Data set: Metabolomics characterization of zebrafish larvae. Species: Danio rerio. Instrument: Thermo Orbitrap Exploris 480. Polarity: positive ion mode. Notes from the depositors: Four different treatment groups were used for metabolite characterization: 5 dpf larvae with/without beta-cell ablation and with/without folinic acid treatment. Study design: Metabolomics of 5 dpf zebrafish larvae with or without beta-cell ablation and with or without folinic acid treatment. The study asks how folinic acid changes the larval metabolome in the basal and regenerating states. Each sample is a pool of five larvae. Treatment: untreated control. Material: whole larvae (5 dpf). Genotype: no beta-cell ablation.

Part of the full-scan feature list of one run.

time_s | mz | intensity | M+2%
505 | 162.112 | 2.1e5 | -
505 | 132.077 | 1.8e5 | -
505 | 303.146 | 1.7e5 | -
505 | 176.139 | 1.4e5 | -
505 | 326.132 | 1.2e5 | -
505 | 204.123 | 8.4e4 | -
505 | 216.014 | 7.3e4 | -
507 | 246.181 | 1.7e5 | -
507 | 102.091 | 7.8e5 | -
510 | 276.167 | 2.5e5 | -
510 | 121.105 | 2.2e5 | -
511 | 102.091 | 7.7e5 | -
511 | 215.125 | 1.2e5 | -
512 | 142.948 | 9.8e4 | -
515 | 122.081 | 2.7e5 | -
515 | 246.156 | 2.7e5 | -
515 | 242.208 | 2.9e5 | -
516 | 104.107 | 8.1e5 | -
516 | 164.128 | 4.3e5 | -
518 | 248.161 | 1.6e5 | -
518 | 262.151 | 1.3e5 | -
518 | 85.076 | 6.2e5 | -
518 | 232.140 | 1.5e5 | -
519 | 81.045 | 3.7e5 | -
521 | 85.076 | 8.0e5 | -
521 | 289.162 | 9.3e4 | -
522 | 218.150 | 8.8e4 | -
523 | 121.109 | 7.8e5 | -
523 | 137.125 | 2.7e5 | -
523 | 138.135 | 2.0e5 | -
523 | 104.992 | 1.6e5 | -
523 | 114.066 | 5.8e5 | -
523 | 161.114 | 1.9e5 | -
525 | 244.166 | 1.2e5 | -
525 | 139.138 | 1.1e5 | -
525 | 77.091 | 1.1e5 | -
525 | 234.145 | 8.5e4 | -
525 | 139.139 | 8.4e4 | -
526 | 117.102 | 5.1e5 | -
529 | 117.102 | 6.0e5 | -
529 | 104.107 | 4.2e5 | -
529 | 100.076 | 2.8e5 | -
529 | 128.118 | 9.1e4 | -
530 | 114.066 | 5.8e5 | -
531 | 85.076 | 7.3e5 | -
531 | 74.060 | 2.0e5 | -
531 | 104.992 | 1.7e5 | -
532 | 342.166 | 7.3e4 | -
532 | 246.206 | 7.7e4 | -
533 | 160.108 | 1.2e5 | -
534 | 106.086 | 9.6e4 | -
535 | 72.081 | 1.1e5 | -
536 | 119.081 | 1.0e5 | -
536 | 194.118 | 9.4e4 | -
537 | 118.086 | 5.4e5 | -
537 | 87.092 | 2.1e5 | -
537 | 130.098 | 1.5e5 | -
538 | 114.066 | 6.2e5 | -
538 | 101.071 | 2.2e5 | -
538 | 140.082 | 7.7e4 | -
539 | 85.076 | 7.8e5 | -
539 | 200.197 | 2.5e5 | -
539 | 103.087 | 2.4e5 | -
540 | 246.156 | 2.2e5 | -
540 | 218.150 | 1.2e5 | -
540 | 192.123 | 7.4e4 | -
541 | 158.922 | 1.1e5 | -
541 | 196.878 | 1.3e5 | -
541 | 78.956 | 1.1e5 | -
541 | 202.969 | 1.0e5 | -
542 | 160.901 | 6.4e5 | -
542 | 156.042 | 6.4e5 | 6
542 | 194.033 | 2.3e5 | -
542 | 162.899 | 9.5e4 | -
543 | 120.966 | 2.4e5 | -
543 | 300.946 | 1.2e5 | -
543 | 174.896 | 7.6e5 | -
543 | 231.989 | 3.9e5 | -
543 | 176.894 | 9.6e4 | -
544 | 530.827 | 1.7e5 | -
544 | 330.819 | 1.3e5 | -
544 | 309.974 | 1.2e5 | -
544 | 320.858 | 8.4e4 | -
545 | 196.119 | 2.3e5 | -
545 | 274.852 | 9.4e4 | -
546 | 278.943 | 4.8e5 | -
546 | 179.093 | 3.0e5 | -
546 | 348.785 | 8.4e4 | -
546 | 178.109 | 7.5e4 | -
547 | 121.923 | 4.5e5 | -
547 | 197.103 | 2.6e5 | -
547 | 125.918 | 1.5e5 | -
547 | 402.880 | 1.0e5 | -
547 | 138.919 | 9.7e4 | -
547 | 418.836 | 9.7e4 | -
548 | 374.827 | 7.6e5 | -
548 | 322.874 | 7.3e5 | -
548 | 334.873 | 5.5e5 | -
548 | 140.936 | 5.0e5 | -
548 | 695.781 | 4.7e5 | -
